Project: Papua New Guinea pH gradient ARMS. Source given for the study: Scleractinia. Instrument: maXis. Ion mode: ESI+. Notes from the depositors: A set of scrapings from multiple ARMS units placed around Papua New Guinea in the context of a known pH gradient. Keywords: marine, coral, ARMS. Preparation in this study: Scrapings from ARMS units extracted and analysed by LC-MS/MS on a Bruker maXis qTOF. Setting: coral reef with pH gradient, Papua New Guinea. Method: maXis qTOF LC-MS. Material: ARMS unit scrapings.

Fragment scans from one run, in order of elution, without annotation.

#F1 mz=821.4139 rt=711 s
158.9619 | 18 / 164.1422 | 19 / 226.9510 | 73 /
336.9184 | 18 / 362.9211 | 31 / 362.9428 | 21 /
430.9076 | 30 / 498.8979 | 18 / 566.8809 | 33 /
567.8641 | 18 / 683.4634 | 24 / 685.4330 | 100 /
686.4395 | 51 / 817.7072 | 22

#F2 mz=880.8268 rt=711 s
217.1035 | 100 / 226.9459 | 23 / 362.9173 | 18 /
401.9456 | 19 / 430.9069 | 21 / 472.8900 | 20 /
514.9016 | 18 / 540.8799 | 23 / 608.8793 | 43 /
611.9094 | 26 / 676.8632 | 21 / 685.4265 | 20 /
741.8793 | 29 / 744.8681 | 24

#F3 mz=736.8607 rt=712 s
158.9905 | 44 / 226.9889 | 100 / 228.9901 | 16 /
362.9833 | 62 / 364.2030 | 15 / 381.3505 | 14 /
430.9845 | 50 / 432.0002 | 16 / 498.9844 | 46 /
566.9854 | 17 / 600.9478 | 15 / 634.9799 | 46 /
635.9779 | 16 / 666.0184 | 14

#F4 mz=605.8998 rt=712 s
130.0078 | 14 / 158.9928 | 17 / 200.9855 | 100 /
226.9897 | 64 / 266.0065 | 62 / 268.0007 | 14 /
271.0263 | 12 / 323.1045 | 15 / 336.9786 | 16 /
371.2369 | 13 / 403.0965 | 17 / 417.3745 | 14 /
603.5048 | 15 / 603.7076 | 16

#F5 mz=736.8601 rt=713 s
158.9878 | 32 / 226.9875 | 100 / 245.0048 | 9 /
362.9846 | 36 / 430.9833 | 38 / 433.0020 | 10 /
434.9839 | 11 / 463.2746 | 13 / 498.9673 | 16 /
499.0077 | 12 / 566.9639 | 23 / 568.9923 | 9 /
634.9692 | 13 / 702.9783 | 11

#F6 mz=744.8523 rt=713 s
226.9892 | 100 / 266.0004 | 42 / 271.0232 | 19 /
336.9771 | 24 / 362.9872 | 28 / 402.0031 | 26 /
404.9807 | 27 / 430.9789 | 37 / 472.9767 | 53 /
475.0241 | 25 / 540.9855 | 22 / 566.9884 | 15 /
651.9680 | 25 / 743.1488 | 16

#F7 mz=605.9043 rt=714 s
130.0131 | 24 / 135.0327 | 13 / 158.9872 | 20 /
159.9910 | 14 / 199.0175 | 12 / 200.9844 | 100 /
226.9864 | 45 / 266.0055 | 77 / 336.9937 | 19 /
362.9816 | 17 / 391.2175 | 13 / 397.1051 | 13 /
436.9496 | 13 / 443.4723 | 12

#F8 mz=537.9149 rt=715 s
129.9887 | 54 / 158.9644 | 11 / 162.9416 | 11 /
197.9738 | 13 / 200.9526 | 100 / 226.9530 | 44 /
254.2498 | 13 / 265.9632 | 27 / 266.8544 | 12 /
281.2931 | 14 / 298.9356 | 12 / 299.3137 | 13 /
512.2832 | 11 / 535.3627 | 13

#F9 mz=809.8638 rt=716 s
150.1277 | 46 / 151.1333 | 12 / 226.9543 | 100 /
265.9626 | 41 / 294.9418 | 13 / 333.9547 | 12 /
336.9310 | 18 / 362.9237 | 27 / 400.9073 | 13 /
401.9448 | 29 / 430.9164 | 18 / 469.9279 | 18 /
472.9019 | 26 / 566.8883 | 18

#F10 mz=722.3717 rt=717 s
158.9637 | 35 / 158.9935 | 19 / 226.9532 | 100 /
270.9713 | 22 / 362.9302 | 27 / 430.9184 | 50 /
446.9273 | 19 / 447.9049 | 37 / 471.9297 | 19 /
540.9229 | 20 / 608.8744 | 22 / 685.4358 | 49 /
685.4504 | 29 / 685.4656 | 31

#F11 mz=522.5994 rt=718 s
151.1133 | 12 / 158.9660 | 9 / 163.0337 | 11 /
200.9591 | 11 / 226.9546 | 10 / 253.0653 | 10 /
267.9716 | 13 / 270.3126 | 10 / 337.3083 | 9 /
385.1765 | 11 / 385.8642 | 11 / 462.7221 | 11 /
501.3354 | 10 / 522.5995 | 100

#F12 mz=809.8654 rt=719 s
150.1309 | 40 / 175.9591 | 18 / 226.9528 | 100 /
265.9589 | 36 / 336.9372 | 21 / 362.9223 | 39 /
401.9301 | 37 / 404.9118 | 21 / 430.9123 | 43 /
445.8708 | 20 / 498.8956 | 23 / 539.2341 | 19 /
558.8515 | 18 / 694.8491 | 27

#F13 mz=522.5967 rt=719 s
158.9706 | 16 / 162.9435 | 9 / 179.0880 | 9 /
200.9514 | 11 / 226.9498 | 25 / 227.0664 | 9 /
235.1288 | 9 / 270.3105 | 9 / 385.1736 | 10 /
455.2318 | 9 / 457.3190 | 12 / 473.0932 | 12 /
505.2963 | 9 / 522.5918 | 100

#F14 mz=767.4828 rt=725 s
158.9647 | 38 / 226.9509 | 100 / 227.9647 | 8 /
294.9340 | 19 / 336.9291 | 8 / 362.9239 | 70 /
363.9301 | 9 / 430.9123 | 78 / 431.9133 | 15 /
498.8958 | 22 / 566.8903 | 15 / 634.8973 | 8 /
762.9855 | 8 / 767.4749 | 37

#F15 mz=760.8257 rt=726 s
132.9900 | 19 / 158.9650 | 42 / 216.9216 | 29 /
226.9528 | 100 / 279.9757 | 18 / 352.8977 | 27 /
362.9248 | 62 / 404.9161 | 20 / 430.9123 | 19 /
486.9144 | 21 / 498.8968 | 25 / 540.8919 | 33 /
570.8525 | 23 / 673.9389 | 18

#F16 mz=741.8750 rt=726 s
129.9913 | 24 / 135.0034 | 20 / 200.9485 | 46 /
226.9505 | 61 / 265.9600 | 100 / 336.9249 | 43 /
362.9253 | 53 / 401.9330 | 39 / 404.9088 | 37 /
430.9136 | 25 / 433.2307 | 58 / 433.3943 | 22 /
447.9302 | 28 / 469.9311 | 25

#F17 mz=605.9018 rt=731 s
130.0101 | 21 / 158.9880 | 10 / 198.0145 | 12 /
200.9856 | 49 / 201.0621 | 13 / 226.9893 | 46 /
231.9657 | 13 / 266.0055 | 100 / 267.0092 | 20 /
294.9858 | 12 / 299.2398 | 10 / 372.0330 | 12 /
404.9748 | 11 / 483.1485 | 11

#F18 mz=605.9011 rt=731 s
130.0110 | 19 / 150.1506 | 21 / 158.9898 | 35 /
200.9849 | 82 / 219.1609 | 19 / 222.0016 | 21 /
226.9921 | 100 / 243.9847 | 21 / 266.0056 | 48 /
336.9853 | 23 / 404.9752 | 21 / 431.9768 | 19 /
542.8479 | 43 / 603.4504 | 19

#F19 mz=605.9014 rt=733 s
130.0280 | 47 / 159.0169 | 15 / 198.0429 | 16 /
201.0173 | 100 / 227.0273 | 58 / 228.0195 | 15 /
242.1326 | 15 / 266.0471 | 37 / 313.2814 | 18 /
337.0381 | 34 / 449.0676 | 15 / 536.6053 | 15 /
571.0496 | 18 / 603.1527 | 22

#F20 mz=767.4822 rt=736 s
158.9647 | 18 / 218.9250 | 5 / 226.9520 | 100 /
294.9405 | 5 / 362.9277 | 83 / 430.9157 | 55 /
430.9890 | 6 / 431.9225 | 7 / 437.2082 | 13 /
447.9138 | 5 / 498.8968 | 25 / 566.8916 | 9 /
634.8897 | 7 / 767.4813 | 63

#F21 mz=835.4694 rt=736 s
173.0864 | 6 / 226.9514 | 83 / 294.9416 | 14 /
320.2192 | 8 / 362.9280 | 71 / 386.2466 | 7 /
398.2085 | 7 / 430.9121 | 100 / 431.9237 | 14 /
498.8989 | 34 / 566.8876 | 33 / 767.4709 | 29 /
768.4862 | 22 / 769.4672 | 9

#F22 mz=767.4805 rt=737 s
158.9894 | 6 / 226.9865 | 100 / 227.9892 | 7 /
294.9856 | 11 / 362.9858 | 46 / 422.9245 | 4 /
430.9807 | 48 / 437.2710 | 14 / 438.2769 | 6 /
455.2915 | 5 / 498.9796 | 9 / 559.0770 | 5 /
566.9781 | 6 / 634.9703 | 7

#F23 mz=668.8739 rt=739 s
159.0163 | 22 / 161.0140 | 10 / 221.2228 | 11 /
227.0220 | 100 / 228.0349 | 11 / 266.0479 | 10 /
295.0328 | 14 / 363.0388 | 20 / 431.0475 | 47 /
499.0606 | 28 / 567.0739 | 25 / 568.0559 | 11 /
634.0484 | 11 / 635.0754 | 12

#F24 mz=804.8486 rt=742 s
158.9859 | 33 / 226.9886 | 100 / 227.9937 | 24 /
362.9863 | 49 / 363.9837 | 23 / 430.9822 | 31 /
498.9829 | 27 / 515.9683 | 23 / 526.5468 | 19 /
566.9850 | 35 / 634.9832 | 36 / 702.9745 | 20 /
706.9781 | 20 / 770.9646 | 22

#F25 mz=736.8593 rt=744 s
158.9656 | 16 / 226.9531 | 100 / 227.9540 | 14 /
294.9380 | 28 / 362.9341 | 50 / 401.9277 | 11 /
430.9191 | 53 / 498.9037 | 19 / 530.8790 | 11 /
566.8949 | 30 / 634.8876 | 21 / 635.8859 | 12 /
702.8616 | 16 / 702.9269 | 11

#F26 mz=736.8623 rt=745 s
158.9888 | 22 / 226.9907 | 100 / 228.0022 | 15 /
228.9981 | 11 / 294.9864 | 10 / 362.9867 | 35 /
430.9844 | 35 / 464.9789 | 11 / 498.9805 | 13 /
531.0735 | 11 / 566.9799 | 23 / 634.9833 | 23 /
702.9894 | 13 / 703.9883 | 13

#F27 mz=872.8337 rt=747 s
159.0141 | 11 / 160.0163 | 12 / 227.0250 | 100 /
295.0294 | 19 / 363.0442 | 19 / 431.0508 | 54 /
433.0623 | 11 / 499.0585 | 19 / 567.0624 | 15 /
635.0702 | 17 / 771.0885 | 24 / 801.9538 | 14 /
839.1126 | 17 / 867.1636 | 13

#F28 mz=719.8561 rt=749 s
159.0147 | 13 / 227.0246 | 100 / 243.0028 | 60 /
244.0222 | 13 / 266.0475 | 17 / 281.2662 | 16 /
299.1887 | 13 / 311.0113 | 17 / 357.2659 | 13 /
363.0403 | 15 / 363.1098 | 16 / 447.3391 | 20 /
473.0509 | 19 / 718.3361 | 13

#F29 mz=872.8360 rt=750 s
135.0742 | 22 / 158.9888 | 30 / 226.9895 | 100 /
227.9971 | 23 / 228.9851 | 21 / 294.9831 | 22 /
362.9837 | 88 / 430.9828 | 83 / 432.9991 | 21 /
566.9849 | 24 / 634.9615 | 35 / 703.0000 | 40 /
770.9692 | 37 / 869.8298 | 29

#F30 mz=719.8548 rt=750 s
158.9925 | 28 / 226.9894 | 100 / 242.9645 | 24 /
243.9753 | 22 / 244.9951 | 13 / 251.1486 | 13 /
266.0048 | 19 / 310.0903 | 14 / 311.9807 | 13 /
313.3171 | 13 / 362.9843 | 35 / 378.9655 | 16 /
430.9790 | 21 / 498.9949 | 15

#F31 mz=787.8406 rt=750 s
175.0623 | 21 / 226.9872 | 100 / 310.9669 | 24 /
336.9808 | 25 / 362.9828 | 48 / 363.9835 | 25 /
377.0574 | 20 / 378.9669 | 26 / 379.9808 | 42 /
463.2954 | 21 / 470.0016 | 22 / 472.9702 | 31 /
568.9963 | 27 / 669.0106 | 20

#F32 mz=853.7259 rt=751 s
200.9568 | 16 / 226.9535 | 64 / 265.9862 | 17 /
279.1537 | 16 / 362.9296 | 40 / 396.9170 | 16 /
430.9154 | 23 / 446.8878 | 21 / 447.8985 | 24 /
588.8373 | 20 / 597.5864 | 24 / 626.8589 | 18 /
796.8287 | 15 / 853.7325 | 100

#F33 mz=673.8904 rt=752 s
90.9760 | 18 / 200.9507 | 100 / 226.9557 | 100 /
227.9586 | 19 / 228.9591 | 29 / 242.9217 | 18 /
265.9628 | 73 / 298.9789 | 20 / 299.9087 | 18 /
336.9272 | 47 / 362.9263 | 47 / 404.9105 | 18 /
405.9924 | 19 / 498.9158 | 19

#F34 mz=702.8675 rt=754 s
158.9893 | 12 / 226.9876 | 100 / 227.9930 | 3 /
228.9913 | 5 / 294.9842 | 10 / 362.9836 | 27 /
363.9883 | 4 / 430.9793 | 13 / 432.9730 | 3 /
498.9723 | 3 / 500.9792 | 2

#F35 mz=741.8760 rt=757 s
158.9638 | 37 / 197.9754 | 12 / 200.9499 | 23 /
226.9522 | 100 / 242.9296 | 13 / 265.9600 | 62 /
294.9325 | 29 / 336.9272 | 25 / 362.9226 | 22 /
380.9554 | 12 / 430.9283 | 27 / 433.2285 | 16 /
498.8986 | 16 / 540.8856 | 12

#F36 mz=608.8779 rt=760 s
135.0232 | 16 / 200.9850 | 34 / 204.0296 | 16 /
226.9878 | 81 / 242.9633 | 18 / 266.0086 | 37 /
268.9842 | 33 / 271.0205 | 23 / 336.9788 | 100 /
362.9932 | 27 / 404.9770 | 22 / 447.9663 | 24 /
583.9730 | 17 / 605.4056 | 15

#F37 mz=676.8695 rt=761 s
129.9920 | 21 / 135.0043 | 31 / 200.9517 | 27 /
226.9568 | 39 / 265.9630 | 28 / 270.9801 | 22 /
336.9277 | 100 / 362.9308 | 40 / 401.9299 | 22 /
404.9172 | 93 / 430.9182 | 29 / 432.9166 | 23 /
469.9338 | 19 / 472.9000 | 32

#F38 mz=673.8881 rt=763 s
129.9856 | 16 / 158.9668 | 27 / 200.9525 | 66 /
226.9539 | 55 / 227.9465 | 13 / 265.9629 | 100 /
266.9629 | 13 / 267.1192 | 17 / 304.9682 | 14 /
336.9287 | 31 / 362.9279 | 23 / 369.2072 | 14 /
401.9359 | 13 / 507.1503 | 15

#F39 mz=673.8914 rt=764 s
129.9847 | 18 / 174.9369 | 17 / 197.9706 | 17 /
200.9542 | 57 / 226.9516 | 82 / 235.1299 | 19 /
265.9636 | 100 / 279.1553 | 18 / 294.9364 | 22 /
336.9296 | 31 / 365.1519 | 18 / 374.9639 | 19 /
430.9078 | 35 / 638.8658 | 24

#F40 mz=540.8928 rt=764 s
133.9909 | 17 / 135.0014 | 30 / 158.9613 | 15 /
197.9770 | 40 / 200.9542 | 100 / 202.9863 | 16 /
226.9504 | 17 / 249.1101 | 23 / 254.2850 | 14 /
265.9646 | 24 / 270.9962 | 18 / 434.9019 | 15 /
471.2014 | 15 / 538.5873 | 14

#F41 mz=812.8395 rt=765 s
150.1535 | 81 / 226.9888 | 100 / 362.9869 | 28 /
404.9742 | 18 / 407.0284 | 19 / 430.9910 | 28 /
432.9748 | 19 / 469.9913 | 19 / 472.9935 | 23 /
475.0122 | 20 / 498.9865 | 27 / 540.9730 | 35 /
608.0080 | 19 / 634.9666 | 34

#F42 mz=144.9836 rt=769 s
103.9875 | 43 / 104.0210 | 14 / 105.9881 | 50 /
106.0139 | 14 / 122.0054 | 100 / 123.0126 | 14 /
124.0040 | 24 / 125.8547 | 8 / 131.1000 | 17 /
132.0027 | 20 / 132.1070 | 14 / 134.0051 | 25 /
134.0542 | 11

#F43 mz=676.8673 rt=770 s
159.0149 | 29 / 201.0119 | 23 / 227.0215 | 53 /
227.1065 | 16 / 228.0253 | 17 / 266.0482 | 20 /
319.2598 | 15 / 337.0364 | 100 / 363.0447 | 44 /
364.0475 | 20 / 402.0575 | 19 / 405.0412 | 40 /
407.0911 | 23 / 470.0692 | 18

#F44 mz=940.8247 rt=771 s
227.0216 | 100 / 270.0768 | 15 / 295.0306 | 17 /
363.0373 | 31 / 431.0515 | 39 / 457.4746 | 12 /
499.0634 | 29 / 567.0645 | 19 / 703.0544 | 12 /
704.0628 | 12 / 771.0853 | 27 / 771.1539 | 13 /
873.1334 | 17 / 907.0917 | 17

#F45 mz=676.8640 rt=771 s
201.0219 | 32 / 227.0248 | 100 / 229.0423 | 15 /
266.0458 | 19 / 271.0634 | 23 / 295.0452 | 31 /
337.0350 | 73 / 404.1515 | 15 / 405.0421 | 33 /
431.0524 | 22 / 431.1541 | 15 / 432.0762 | 15 /
447.0321 | 24 / 473.0479 | 22

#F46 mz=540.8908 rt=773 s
130.0080 | 25 / 133.0077 | 25 / 135.0266 | 26 /
150.1505 | 18 / 158.9895 | 24 / 162.9758 | 18 /
200.9842 | 100 / 226.9868 | 44 / 242.9689 | 25 /
266.0056 | 30 / 271.0248 | 15 / 335.2560 | 15 /
339.2106 | 18 / 538.3493 | 17

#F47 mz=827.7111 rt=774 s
158.9928 | 36 / 220.1287 | 20 / 226.9883 | 100 /
266.0148 | 24 / 271.0263 | 25 / 354.9565 | 21 /
362.9874 | 34 / 420.9569 | 95 / 430.9905 | 23 /
434.9630 | 24 / 470.0035 | 24 / 488.9500 | 34 /
542.0790 | 21 / 571.5707 | 25

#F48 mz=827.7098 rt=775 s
226.9871 | 100 / 227.9930 | 24 / 352.9521 | 57 /
362.9860 | 40 / 364.0062 | 20 / 420.9554 | 65 /
430.9847 | 92 / 498.9851 | 61 / 529.9635 | 23 /
570.9633 | 23 / 606.0290 | 21 / 608.9603 | 31 /
702.9930 | 23 / 760.9980 | 22

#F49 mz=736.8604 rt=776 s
158.9663 | 28 / 226.9550 | 100 / 294.9458 | 39 /
313.2729 | 8 / 349.1084 | 9 / 362.9310 | 37 /
364.9425 | 8 / 430.9152 | 28 / 498.9037 | 10 /
566.8952 | 18 / 634.8534 | 16 / 634.8894 | 12 /
702.8716 | 29 / 703.8890 | 10

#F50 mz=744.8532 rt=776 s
158.9668 | 54 / 200.9524 | 39 / 226.9527 | 100 /
242.9320 | 30 / 336.9312 | 32 / 362.9270 | 37 /
401.9375 | 28 / 404.9227 | 41 / 430.9149 | 27 /
469.9309 | 31 / 472.9064 | 78 / 473.9068 | 20 /
540.8922 | 37 / 634.8798 | 19

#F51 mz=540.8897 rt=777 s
129.9866 | 16 / 135.0055 | 14 / 158.9673 | 39 /
200.9544 | 100 / 202.9597 | 12 / 226.9567 | 42 /
265.9640 | 18 / 282.2824 | 17 / 312.1714 | 14 /
378.8390 | 16 / 472.3299 | 16 / 476.3349 | 16 /
497.2832 | 19 / 539.2723 | 20

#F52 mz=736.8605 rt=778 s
136.0385 | 5 / 158.9654 | 20 / 226.9538 | 100 /
226.9914 | 9 / 294.9428 | 12 / 362.9285 | 18 /
364.9380 | 5 / 430.9198 | 49 / 431.9329 | 7 /
432.9341 | 5 / 499.8985 | 5 / 566.8976 | 8 /
635.8868 | 5 / 702.8769 | 10

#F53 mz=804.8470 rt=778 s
158.9666 | 22 / 226.9536 | 99 / 294.9378 | 26 /
327.0562 | 10 / 362.9304 | 40 / 401.9373 | 12 /
404.9272 | 10 / 430.9144 | 100 / 498.9058 | 38 /
540.9014 | 13 / 566.8904 | 37 / 634.8807 | 22 /
635.3445 | 12 / 702.8714 | 11

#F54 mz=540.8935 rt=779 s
106.9696 | 13 / 133.0074 | 12 / 135.0251 | 35 /
158.9901 | 21 / 173.1035 | 13 / 200.9856 | 100 /
226.9886 | 79 / 230.9714 | 12 / 250.9249 | 13 /
259.2115 | 14 / 298.9595 | 14 / 310.9671 | 13 /
317.0229 | 13 / 319.9426 | 11

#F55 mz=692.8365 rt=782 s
158.9652 | 30 / 200.9515 | 14 / 216.9245 | 23 /
226.9518 | 100 / 270.9835 | 9 / 336.9265 | 22 /
352.9002 | 16 / 362.9294 | 18 / 366.8887 | 10 /
404.9096 | 10 / 430.9215 | 21 / 498.8805 | 9 /
621.5609 | 9 / 690.6824 | 9

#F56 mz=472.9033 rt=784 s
106.9540 | 38 / 129.9881 | 49 / 135.0013 | 41 /
158.9671 | 69 / 174.9429 | 31 / 197.9740 | 27 /
200.0657 | 31 / 200.9534 | 100 / 218.8814 | 27 /
226.9520 | 39 / 262.9039 | 27 / 432.3048 | 34 /
470.2937 | 46 / 471.2201 | 29

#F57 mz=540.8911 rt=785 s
147.1206 | 13 / 158.9619 | 43 / 197.9794 | 14 /
200.9533 | 100 / 201.9550 | 25 / 226.9527 | 57 /
242.9211 | 30 / 243.0638 | 11 / 269.0708 | 15 /
311.9408 | 13 / 336.9290 | 13 / 472.2663 | 12 /
504.3212 | 15 / 539.3178 | 13

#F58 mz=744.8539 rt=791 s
158.9645 | 29 / 226.9525 | 100 / 227.9576 | 20 /
242.9269 | 20 / 404.9167 | 41 / 430.9126 | 53 /
472.9047 | 78 / 474.9119 | 21 / 498.8973 | 38 /
540.8960 | 19 / 608.8745 | 26 / 609.8862 | 17 /
634.8853 | 20 / 702.8770 | 17

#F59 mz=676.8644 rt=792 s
158.9653 | 24 / 200.9552 | 100 / 201.9537 | 10 /
226.9526 | 73 / 242.9250 | 17 / 268.9434 | 12 /
294.9321 | 15 / 336.9314 | 57 / 337.9264 | 9 /
362.9297 | 16 / 430.9213 | 24 / 442.8574 | 9 /
447.8987 | 8 / 515.8779 | 10

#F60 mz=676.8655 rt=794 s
158.9674 | 41 / 200.9527 | 42 / 226.9528 | 75 /
242.9241 | 34 / 336.9322 | 100 / 362.9311 | 52 /
378.9123 | 39 / 404.9149 | 85 / 405.9154 | 37 /
430.9102 | 55 / 446.8894 | 40 / 472.9035 | 94 /
475.0092 | 32 / 540.8973 | 47

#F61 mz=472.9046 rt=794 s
141.1595 | 23 / 147.0169 | 22 / 158.9666 | 22 /
200.9562 | 100 / 226.9588 | 47 / 226.9995 | 28 /
243.9304 | 19 / 255.9102 | 23 / 264.9054 | 20 /
267.1256 | 20 / 277.1417 | 24 / 310.9155 | 34 /
405.1339 | 24 / 471.3459 | 20

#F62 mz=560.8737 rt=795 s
200.9461 | 7 / 220.9344 | 71 / 222.9284 | 7 /
226.9506 | 17 / 238.9481 | 11 / 288.9238 | 100 /
289.9339 | 10 / 290.9284 | 9 / 308.9140 | 7 /
354.8927 | 6 / 356.9058 | 14 / 364.9164 | 6 /
418.8808 | 6 / 440.8741 | 7

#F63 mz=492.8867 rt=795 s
90.9773 | 7 / 156.9294 | 8 / 159.9706 | 7 /
220.9350 | 100 / 221.9446 | 6 / 226.9499 | 16 /
238.9448 | 12 / 242.9402 | 8 / 288.9222 | 34 /
289.9261 | 6 / 328.8848 | 8 / 336.8984 | 7 /
350.8887 | 7 / 351.8885 | 8

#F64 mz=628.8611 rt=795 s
90.9768 | 9 / 158.9637 | 18 / 174.9373 | 12 /
200.9531 | 6 / 220.9362 | 17 / 226.9523 | 8 /
288.9237 | 100 / 289.9256 | 12 / 290.9305 | 7 /
304.9081 | 6 / 356.9127 | 12 / 362.9250 | 11 /
424.8924 | 8 / 472.8968 | 6

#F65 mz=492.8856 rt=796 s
158.9629 | 9 / 203.9085 | 9 / 220.9339 | 100 /
221.1089 | 8 / 221.9391 | 11 / 282.9035 | 8 /
288.7794 | 9 / 288.9207 | 44 / 290.8868 | 8 /
294.9400 | 9 / 350.8912 | 14 / 354.8943 | 9 /
356.9022 | 8 / 385.9524 | 8

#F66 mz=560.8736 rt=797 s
90.9753 | 7 / 140.9176 | 8 / 158.9648 | 13 /
220.9345 | 33 / 221.9487 | 8 / 226.9534 | 14 /
238.9411 | 7 / 282.9066 | 7 / 288.9213 | 100 /
290.9133 | 7 / 293.8917 | 8 / 293.9190 | 8 /
350.8889 | 8 / 356.8928 | 7

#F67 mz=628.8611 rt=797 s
158.9664 | 32 / 220.9369 | 17 / 226.9509 | 15 /
227.9557 | 7 / 288.9208 | 100 / 288.9756 | 7 /
289.9257 | 12 / 290.9211 | 10 / 354.8880 | 8 /
392.8642 | 8 / 419.0081 | 7 / 421.8972 | 9 /
424.9061 | 13 / 501.3420 | 8

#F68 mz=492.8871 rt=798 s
90.9754 | 9 / 214.9191 | 10 / 220.9345 | 100 /
221.9346 | 12 / 226.9549 | 11 / 238.9444 | 10 /
256.9020 | 12 / 288.9211 | 56 / 292.9136 | 10 /
318.8775 | 14 / 324.8758 | 12 / 336.8868 | 12 /
400.8013 | 11 / 491.2842 | 14

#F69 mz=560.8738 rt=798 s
158.9697 | 10 / 214.9120 | 10 / 220.9350 | 44 /
238.9505 | 11 / 260.8964 | 11 / 262.9201 | 12 /
288.9210 | 100 / 292.8864 | 11 / 322.8809 | 12 /
328.8880 | 10 / 398.7163 | 13 / 442.9818 | 10 /
445.8263 | 13 / 471.2874 | 10
